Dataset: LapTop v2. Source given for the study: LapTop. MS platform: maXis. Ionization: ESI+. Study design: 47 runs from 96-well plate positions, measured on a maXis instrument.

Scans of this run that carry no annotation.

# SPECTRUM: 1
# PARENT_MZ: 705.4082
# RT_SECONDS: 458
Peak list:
107.003	8
197.140	8
221.082	9
227.131	9
239.082	16
243.118	8
251.203	9
283.112	11
307.142	8
333.205	15
401.229	23
403.245	11
585.432	100
586.437	45
586.502	10
601.431	10
625.439	10
638.385	9
687.445	9
701.491	11
702.470	9
703.498	63
//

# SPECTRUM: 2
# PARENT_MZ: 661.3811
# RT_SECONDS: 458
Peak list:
142.936	12
146.971	5
195.062	7
228.103	5
239.088	6
245.235	5
261.117	5
289.294	5
298.849	5
313.274	5
387.247	7
537.388	5
541.408	46
542.401	11
543.421	5
581.397	6
581.439	5
619.915	5
637.838	4
658.450	8
659.468	100
659.588	5
//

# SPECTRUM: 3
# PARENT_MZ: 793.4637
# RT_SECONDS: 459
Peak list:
107.088	26
131.087	19
177.123	18
181.129	17
184.074	27
213.135	16
353.678	16
365.135	19
365.249	16
387.229	25
501.276	26
508.348	16
565.198	18
673.482	100
674.489	30
675.492	18
752.535	18
789.536	28
790.545	19
791.545	84
791.573	48
791.648	21
//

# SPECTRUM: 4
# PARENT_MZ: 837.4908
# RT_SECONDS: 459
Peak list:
201.116	34
224.132	30
226.951	31
235.096	31
239.090	40
242.254	38
313.278	42
337.188	34
366.367	29
535.298	35
635.453	60
641.469	40
686.440	49
717.512	88
718.513	53
775.654	30
833.523	50
833.576	31
834.535	50
834.599	49
835.038	30
835.572	100
//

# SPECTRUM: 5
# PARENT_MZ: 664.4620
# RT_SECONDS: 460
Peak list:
176.079	6
182.142	6
214.141	5
265.151	6
307.052	6
319.184	6
365.173	7
399.351	6
405.226	6
407.254	8
409.262	7
558.389	7
581.468	6
597.392	9
614.619	6
660.470	11
661.163	9
661.356	100
661.465	31
662.357	53
662.467	19
662.922	11
//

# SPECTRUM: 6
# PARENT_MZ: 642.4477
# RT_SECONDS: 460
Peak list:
123.085	11
188.105	11
189.159	11
193.123	11
218.911	11
219.128	11
317.171	100
318.185	11
320.153	12
320.190	13
345.184	11
361.239	11
369.135	11
472.265	15
532.338	11
560.410	15
573.350	21
584.380	12
638.887	15
639.941	14
640.454	20
640.918	19
//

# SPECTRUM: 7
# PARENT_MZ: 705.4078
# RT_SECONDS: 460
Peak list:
142.942	33
193.051	22
195.063	47
239.090	28
288.091	29
336.243	23
365.128	23
381.300	21
391.240	26
401.224	32
402.230	24
404.247	22
425.255	29
449.218	21
541.437	27
543.426	26
585.435	64
586.442	57
588.441	24
701.468	22
702.481	34
703.493	100
//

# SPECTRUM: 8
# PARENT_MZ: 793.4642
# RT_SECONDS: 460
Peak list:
95.087	28
184.072	26
195.063	28
335.190	31
387.243	20
415.283	21
493.356	20
494.340	20
499.273	24
531.382	20
535.291	20
578.365	23
666.462	18
673.484	100
674.493	29
679.457	32
689.493	21
789.498	19
789.559	25
790.513	44
791.526	69
791.571	97
//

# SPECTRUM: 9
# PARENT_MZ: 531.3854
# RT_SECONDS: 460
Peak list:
65.918	45
108.061	50
121.103	33
123.042	32
124.115	29
201.119	41
202.113	28
230.119	27
249.113	72
277.116	26
277.298	36
289.182	29
335.262	27
352.254	26
392.325	29
417.294	41
447.314	28
466.985	29
513.369	27
517.345	51
529.354	30
529.400	100
//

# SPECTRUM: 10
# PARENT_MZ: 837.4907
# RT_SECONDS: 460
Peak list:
157.099	31
173.092	31
265.143	34
338.240	31
393.292	39
511.366	40
574.481	40
578.400	36
642.427	50
642.927	69
644.338	31
682.908	32
703.426	32
717.516	98
718.515	64
736.528	32
833.545	64
833.625	47
834.522	100
834.597	56
835.466	39
835.564	87
//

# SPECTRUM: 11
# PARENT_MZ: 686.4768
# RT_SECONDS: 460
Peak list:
80.976	30
208.174	27
233.073	32
385.225	43
415.290	72
416.271	30
434.213	31
459.338	29
560.934	27
603.450	33
615.472	45
620.405	27
629.443	28
642.149	27
643.441	35
682.482	37
682.914	30
683.480	100
683.751	32
684.317	38
684.439	72
684.482	66
//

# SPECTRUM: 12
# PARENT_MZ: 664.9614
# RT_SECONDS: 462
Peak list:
119.086	51
144.078	35
151.017	39
209.075	42
211.094	100
283.124	46
344.161	35
407.236	38
517.390	45
549.379	41
575.873	40
587.513	36
594.101	36
594.413	43
615.408	41
619.430	37
621.421	49
661.361	85
661.461	79
662.360	88
662.459	100
663.356	56
//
